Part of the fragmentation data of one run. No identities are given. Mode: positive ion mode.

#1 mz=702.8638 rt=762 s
Peak m/z:
226.9515,90.9771,158.9642,362.9269,294.9388,227.9550
Relative intensity:
1000,700,602,62,33,23

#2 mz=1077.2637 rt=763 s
Peak m/z:
1077.2629,226.9515,90.9772,158.9641,362.9266,430.9133,227.9553,91.0579,294.9371,285.0117,566.8885,287.0060,498.9020,357.0699,225.0458,269.3038,300.0663,359.0276,585.5045,535.3441
Relative intensity:
1000,470,257,209,98,82,25,23,21,20,19,19,19,16,14,12,11,10,10,10

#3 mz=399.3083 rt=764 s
Peak m/z:
399.3093,74.0973,220.2299,220.2049,64.9781,374.8406,128.9543,62.9827
Relative intensity:
1000,120,66,30,28,21,21,20

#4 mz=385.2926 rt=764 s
Peak m/z:
385.2935,74.0969,64.9780,303.3189,295.9561,174.0760,136.9161,57.0708,167.9865
Relative intensity:
1000,139,127,38,37,31,30,27,26

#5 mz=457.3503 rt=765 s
Peak m/z:
457.3476,217.1683,184.8889,74.0968,64.9780,171.0139,184.9796,197.0661,90.9769,252.9666,252.8765,303.3278,292.9653,56.0312,352.2456,56.9925
Relative intensity:
1000,166,97,89,81,71,60,58,52,46,46,44,26,24,22,22

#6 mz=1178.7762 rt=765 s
Peak m/z:
226.9516,158.9642,430.9141,362.9263,90.9772,498.9021,294.9386,566.8892,227.9554
Relative intensity:
1000,343,297,283,235,73,51,36,22

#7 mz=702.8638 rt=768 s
Peak m/z:
226.9514,90.9771,158.9641,362.9263,294.9391,227.9550
Relative intensity:
1000,693,616,52,29,25

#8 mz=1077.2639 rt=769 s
Peak m/z:
1077.2629,226.9515,90.9771,158.9642,362.9254,430.9145,217.8339,294.9397,566.8892,498.9038,91.0578,227.9558,129.9883,303.3233,1062.2445,431.9196,702.8597,265.9642,458.0934,159.9993,881.1091,343.7116
Relative intensity:
1000,590,325,302,131,115,56,40,36,35,27,26,19,18,17,15,15,15,14,13,13,12

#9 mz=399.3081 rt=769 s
Peak m/z:
399.3095,74.0972,303.3230,64.9781,311.2967,396.4724,86.8962
Relative intensity:
1000,104,90,36,24,20,19

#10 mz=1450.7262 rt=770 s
Peak m/z:
226.9514,430.9135,158.9640,362.9258,498.9011,566.8874,294.9388,634.8746,702.8625,227.9560,217.8618,770.8521
Relative intensity:
1000,355,291,281,145,112,77,70,47,27,26,20

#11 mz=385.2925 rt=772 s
Peak m/z:
385.2935,74.0971,64.9780,90.9774,260.0959,220.9751
Relative intensity:
1000,93,86,36,25,23

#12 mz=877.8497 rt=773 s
Peak m/z:
265.9624,226.9516,129.9878,90.9771,158.9643,197.9748,74.0970,401.9384,362.9255,303.3253,62.9825,333.9506,294.9381,340.0165,469.9216,128.9539,162.8962,198.9768,800.0099,710.2575,64.9781,93.8729
Relative intensity:
1000,959,708,690,598,233,165,138,120,109,85,45,42,39,38,35,32,31,30,30,29,27

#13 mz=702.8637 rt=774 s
Peak m/z:
226.9516,90.9772,158.9642,362.9266,294.9390,227.9548
Relative intensity:
1000,717,618,46,32,22

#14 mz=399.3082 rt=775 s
Peak m/z:
399.3094,74.0970,219.0492,311.2958,64.9781,62.9826,126.8989,95.8608,229.7665
Relative intensity:
1000,107,49,28,27,20,17,17,17

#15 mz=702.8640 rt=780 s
Peak m/z:
226.9516,90.9772,158.9642,362.9263,294.9390,227.9550
Relative intensity:
1000,664,600,57,31,25

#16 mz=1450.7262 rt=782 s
Peak m/z:
226.9515,430.9136,362.9261,158.9641,498.9011,566.8878,294.9394,634.8795,702.8652,227.9551,303.3371
Relative intensity:
1000,339,326,260,146,129,66,62,46,23,22

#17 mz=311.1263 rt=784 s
Peak m/z:
142.9386,311.1257,175.0343,74.0972,90.9771,135.0027,158.9647,174.0138
Relative intensity:
1000,423,226,85,82,41,26,24

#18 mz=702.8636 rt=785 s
Peak m/z:
226.9515,90.9771,158.9642,362.9260,294.9389,227.9549
Relative intensity:
1000,715,627,57,27,23

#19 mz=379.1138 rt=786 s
Peak m/z:
311.1263,142.9385,90.9771,312.1286,107.9672,106.9509,64.9781,74.0970,158.9634,175.0343,335.1565,294.7074,256.9732
Relative intensity:
1000,681,279,129,98,84,79,79,65,41,30,29,27

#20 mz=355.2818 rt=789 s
Peak m/z:
355.2827,74.0971,90.9771,64.9779,82.9454,303.3149,73.0291,303.3496,158.9642,135.9240,123.0229,117.0634,86.0748,55.9412,57.0708,93.0877
Relative intensity:
1000,117,89,71,70,58,36,30,29,28,28,28,26,25,24,23

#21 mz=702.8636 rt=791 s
Peak m/z:
226.9515,90.9771,158.9641,362.9262,294.9384,227.9547
Relative intensity:
1000,646,588,57,30,22

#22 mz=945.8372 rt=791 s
Peak m/z:
226.9515,265.9621,90.9771,129.9877,158.9641,197.9744,401.9373,362.9272,265.9307,430.9113,74.0968,763.2698,333.9501,518.1188,198.9565,149.8394,468.1042,67.9643
Relative intensity:
1000,896,607,603,579,208,206,176,65,64,55,46,45,40,36,33,31,28

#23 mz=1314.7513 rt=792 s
Peak m/z:
226.9515,430.9137,158.9641,362.9262,90.9771,498.9022,566.8900,294.9386,634.8768,227.9547
Relative intensity:
1000,353,336,266,195,114,83,66,37,25

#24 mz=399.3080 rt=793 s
Peak m/z:
399.3098,74.0971,311.2974,64.9779,257.8819,128.9539,217.1057,57.0708
Relative intensity:
1000,113,20,19,18,17,17,17

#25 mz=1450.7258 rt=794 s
Peak m/z:
226.9515,430.9138,362.9260,158.9643,498.9012,566.8882,634.8760,294.9385,702.8680,770.8504,227.9551,363.9308
Relative intensity:
1000,359,303,286,154,149,72,60,54,28,22,20

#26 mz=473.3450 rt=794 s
Peak m/z:
473.3450,135.0031,64.9780,132.9877,74.0969,90.9770,303.3422,142.9391,200.9521,270.9789,158.9635,169.8288,374.0540,353.2612
Relative intensity:
1000,301,115,100,95,71,59,48,32,29,29,22,22,22

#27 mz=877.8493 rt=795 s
Peak m/z:
226.9516,265.9623,129.9877,90.9771,158.9642,197.9749,723.4828,74.0970,401.9356,362.9258,724.4871,220.8239,605.2919,226.9261,62.9824,294.9399,590.1347,64.9780,333.9490,468.0982,318.0336,303.3288
Relative intensity:
1000,979,755,626,567,199,198,184,161,149,106,75,51,46,43,43,41,39,37,35,33,33

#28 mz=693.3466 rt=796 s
Peak m/z:
693.3401,573.3974,675.4078,574.4000,461.2871,226.9516,90.9771,77.0359,158.9642,142.9388,216.9230,479.3001,239.0869,676.4059,501.3223,80.9486,529.3706,148.9815,77.0415,581.3774,195.0594,309.1277
Relative intensity:
1000,251,85,65,49,48,47,40,31,30,27,25,24,24,22,20,16,15,14,12,11,10

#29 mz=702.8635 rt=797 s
Peak m/z:
226.9514,90.9771,158.9641,362.9261,294.9391,227.9549
Relative intensity:
1000,705,614,57,25,24

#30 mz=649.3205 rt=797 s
Peak m/z:
649.3209,529.3707,530.3748,142.9385,239.0863,90.9772,226.9517,158.9642,265.1027,569.3645,242.9256,309.1294,485.3444,64.9779,74.0969,283.1122,151.0343,303.3375,349.2337,287.1468,545.3646,106.9510
Relative intensity:
1000,226,44,30,25,20,13,12,10,9,9,8,8,8,8,8,7,7,7,7,7,6

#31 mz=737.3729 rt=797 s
Peak m/z:
737.3724,74.0970,617.4232,226.9512,90.9771,158.9644,618.4254,57.0707,81.9278,495.2654,439.2050,142.9386,64.9779,239.0865,362.9267,75.1003,430.9147,727.9740,573.3979,617.5370,227.9561,551.3278
Relative intensity:
1000,329,246,147,121,104,61,49,37,28,23,20,18,17,15,14,13,12,11,11,11,11

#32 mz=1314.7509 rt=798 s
Peak m/z:
226.9514,430.9136,158.9641,362.9258,90.9771,498.9014,566.8895,294.9389,634.8792,227.9545,702.8602,431.9168
Relative intensity:
1000,334,317,282,189,110,80,62,31,24,23,21

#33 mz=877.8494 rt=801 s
Peak m/z:
226.9516,265.9624,129.9877,90.9771,158.9641,197.9746,74.0970,401.9370,362.9277,303.3367,723.4850,62.9823,724.4852,333.9475,430.9172,710.2491,294.9385,523.4940,128.9543,151.8964,164.1295,198.9561
Relative intensity:
1000,997,709,615,583,212,174,148,132,92,88,62,52,51,42,37,37,36,32,30,28,26

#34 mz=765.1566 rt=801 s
Peak m/z:
765.1570,90.9771,226.9524,74.0970,158.9640,85.0151,64.9781,73.0474,91.0581,85.0203,704.8118,356.1591,394.9666,558.4034
Relative intensity:
1000,143,139,78,55,54,40,34,34,32,31,30,28,26

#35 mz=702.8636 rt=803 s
Peak m/z:
226.9515,90.9771,158.9642,362.9260,227.9547,294.9389
Relative intensity:
1000,668,590,53,26,24

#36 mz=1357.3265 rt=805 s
Peak m/z:
1357.3284,226.9518,158.9639,217.1818,430.9145,362.9279,150.8098,270.9779,150.9209,265.9630,239.0948,303.3444,225.0439,150.8217,167.0559,135.0028,204.2499,1150.9407,303.3102,474.9417,1066.5939,353.9051
Relative intensity:
1000,235,89,73,44,41,39,37,34,31,23,22,21,20,19,17,16,16,16,16,15,15

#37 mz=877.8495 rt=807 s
Peak m/z:
226.9517,265.9624,129.9877,90.9772,158.9642,197.9752,74.0972,401.9368,362.9251,303.3177,62.9825,266.9640,294.9395,64.9779,469.9266,227.9554,845.0490,128.9535
Relative intensity:
1000,945,775,565,504,197,125,118,104,74,60,50,48,44,35,30,30,26

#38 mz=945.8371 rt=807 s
Peak m/z:
226.9514,265.9622,129.9877,90.9772,158.9641,401.9369,362.9240,197.9755,430.9124,469.9251,294.9417,590.1368,266.9637,74.0972,231.9017,333.9494
Relative intensity:
1000,941,669,619,560,203,171,170,65,49,44,37,36,30,30,29

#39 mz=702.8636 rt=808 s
Peak m/z:
226.9515,90.9771,158.9641,362.9261,294.9384,227.9546
Relative intensity:
1000,644,565,57,26,24

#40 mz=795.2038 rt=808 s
Peak m/z:
795.2036,74.0970,90.9770,220.8310,158.9642,220.8078,64.9779,226.9502,91.0582,252.9666,750.0172,348.4209,184.1502,102.8936,142.0674
Relative intensity:
1000,236,188,122,104,103,94,66,62,62,58,58,54,53,52

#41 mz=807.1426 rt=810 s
Peak m/z:
467.2052,355.0799,198.9648,468.2080,311.0898,242.9548,399.1790,62.9825,356.0833,90.9771
Relative intensity:
1000,204,182,158,112,90,55,26,23,21

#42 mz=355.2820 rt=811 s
Peak m/z:
355.2823,74.0971,90.9774,198.9650,303.3353,62.9824,82.9453,64.9781,91.0578,142.9390,242.9540,285.0112,311.0915,288.1538,73.0474
Relative intensity:
1000,143,128,127,124,92,82,73,70,63,51,35,32,29,27

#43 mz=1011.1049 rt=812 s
Peak m/z:
467.2049,468.2083,355.0796,198.9649,311.0897,603.1786,242.9544,226.9513,90.9770,399.1774,158.9642
Relative intensity:
1000,190,164,115,89,58,57,49,39,28,28

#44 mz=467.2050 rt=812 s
Peak m/z:
467.2050,198.9648,355.0797,311.0898,242.9547,62.9824,356.0829,312.0932,51.9104,224.9441,199.9679
Relative intensity:
1000,974,735,483,427,315,89,46,40,31,29

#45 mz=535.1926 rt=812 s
Peak m/z:
467.2050,198.9648,355.0798,311.0899,242.9547,468.2082,62.9824,356.0830,51.9103,399.1787,312.0927
Relative intensity:
1000,493,411,265,246,172,135,41,38,36,24

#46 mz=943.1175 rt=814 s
Peak m/z:
467.2050,468.2082,355.0798,198.9650,311.0898,242.9545,90.9770,603.1780,226.9510,158.9641
Relative intensity:
1000,172,165,112,88,70,33,31,30,21

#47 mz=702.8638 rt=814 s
Peak m/z:
226.9515,90.9771,158.9642,362.9262,294.9398,227.9550
Relative intensity:
1000,698,618,60,29,26

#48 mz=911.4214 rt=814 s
Peak m/z:
467.2051,198.9647,355.0798,311.0905,468.2085,242.9542,90.9771,226.9509,158.9637,356.0819,303.3274,74.0971,265.9624
Relative intensity:
1000,343,273,182,174,139,95,68,41,39,39,32,23

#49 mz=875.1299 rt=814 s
Peak m/z:
467.2052,355.0798,468.2077,198.9649,311.0901,242.9549,90.9772,226.9518,62.9825,158.9645
Relative intensity:
1000,179,158,146,109,70,38,31,25,22

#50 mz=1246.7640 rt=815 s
Peak m/z:
226.9515,430.9136,158.9642,362.9262,90.9771,498.9019,294.9397,566.8899,467.2047,227.9558,431.9166
Relative intensity:
1000,352,351,293,220,96,64,58,37,24,22

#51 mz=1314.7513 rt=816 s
Peak m/z:
226.9515,430.9138,158.9641,362.9264,90.9772,498.9009,566.8887,294.9396,634.8754,467.2061,227.9554
Relative intensity:
1000,317,283,277,171,121,81,65,34,25,25

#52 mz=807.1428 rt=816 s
Peak m/z:
467.2053,355.0804,468.2090,198.9651,311.0901,242.9546,90.9774,226.9510,158.9638,220.2471,740.2640,399.1774,220.2242,74.0967,62.9822
Relative intensity:
1000,186,183,163,94,84,75,61,36,28,26,25,24,22,21

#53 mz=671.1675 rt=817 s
Peak m/z:
467.2052,355.0795,198.9648,311.0910,242.9545,468.2085,74.0970,62.9825,51.9104,356.0831,90.9773,89.0603,64.9783,608.4855,399.1818
Relative intensity:
1000,305,273,152,139,132,83,53,42,36,31,29,21,21,20

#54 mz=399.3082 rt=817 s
Peak m/z:
399.3090,74.0970,142.9386,64.9780,311.2953,73.0287,77.9854,258.2379
Relative intensity:
1000,63,42,38,31,21,21,17

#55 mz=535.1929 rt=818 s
Peak m/z:
467.2053,198.9649,355.0798,311.0899,242.9549,468.2079,62.9824,399.1791,74.0970,303.3436,299.0609,64.9782,51.9106,356.0844
Relative intensity:
1000,452,374,271,205,172,142,69,54,46,41,40,31,21

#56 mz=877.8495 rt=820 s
Peak m/z:
265.9623,226.9515,129.9877,158.9642,90.9772,197.9742,74.0970,362.9251,401.9363,219.0299,62.9822,294.9400,469.9221,198.9572,266.9637,333.9496,303.3264,64.9779,270.7070,318.0325,570.1042,147.9834
Relative intensity:
1000,990,658,606,574,196,176,169,101,98,65,53,43,42,40,39,36,35,34,32,30,29

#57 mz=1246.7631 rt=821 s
Peak m/z:
226.9515,158.9641,430.9138,362.9263,90.9771,498.9008,566.8906,294.9392,227.9549
Relative intensity:
1000,352,321,261,214,84,59,57,33

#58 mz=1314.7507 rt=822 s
Peak m/z:
226.9514,430.9136,362.9261,158.9641,90.9771,498.9008,566.8874,294.9387,634.8770,227.9556,702.8622
Relative intensity:
1000,342,317,311,191,120,82,54,38,27,23

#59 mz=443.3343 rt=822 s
Peak m/z:
443.3380,303.3289,142.9380,90.9768,74.0968,239.0259,64.9780,238.9522,62.9826,84.9077
Relative intensity:
1000,71,53,53,33,33,30,21,14,13

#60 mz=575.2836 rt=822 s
Peak m/z:
575.2835,455.3340,142.9386,495.3268,63.9186,456.3372,239.0866,265.1017,195.0603,471.3277,151.0342,217.2172,63.9228,143.8141,496.3293,64.0301,221.0762,129.9874,411.3102,243.1212,107.0084,363.2477
Relative intensity:
1000,167,69,45,41,36,26,16,15,13,12,12,10,10,9,9,7,7,6,6,6,6

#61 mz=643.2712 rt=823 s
Peak m/z:
575.2835,576.2864,455.3339,562.4002,63.9187,495.3256,216.7806,517.3729,129.9877,563.4016,456.3384,89.0602,561.3976,142.9385
Relative intensity:
1000,192,121,109,39,34,31,26,26,23,23,22,22,21

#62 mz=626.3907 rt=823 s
Peak m/z:
473.3445,474.3495,90.9772,226.9519,74.0971,158.9642,64.9781,216.9229,80.9485,303.3507,303.3107,148.9826,82.9454
Relative intensity:
1000,196,120,81,76,56,34,33,33,33,30,28,20

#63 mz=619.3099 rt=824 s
Peak m/z:
619.3091,499.3601,142.9385,500.3635,239.0864,539.3522,265.1020,195.0603,151.0340,515.3555,287.1471,283.1133,154.8191,243.1198,68.9212,221.0757,319.2226,309.1279,154.8354,455.3332
Relative intensity:
1000,213,48,38,28,22,17,15,12,10,9,9,9,8,6,6,6,6,6,6

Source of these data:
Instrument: Q Exactive HF
Preparation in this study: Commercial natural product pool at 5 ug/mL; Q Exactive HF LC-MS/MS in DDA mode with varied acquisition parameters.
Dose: 5 ug/mL
Method: DDA, isolation window setting 3
Material: commercial natural products pool
Dataset: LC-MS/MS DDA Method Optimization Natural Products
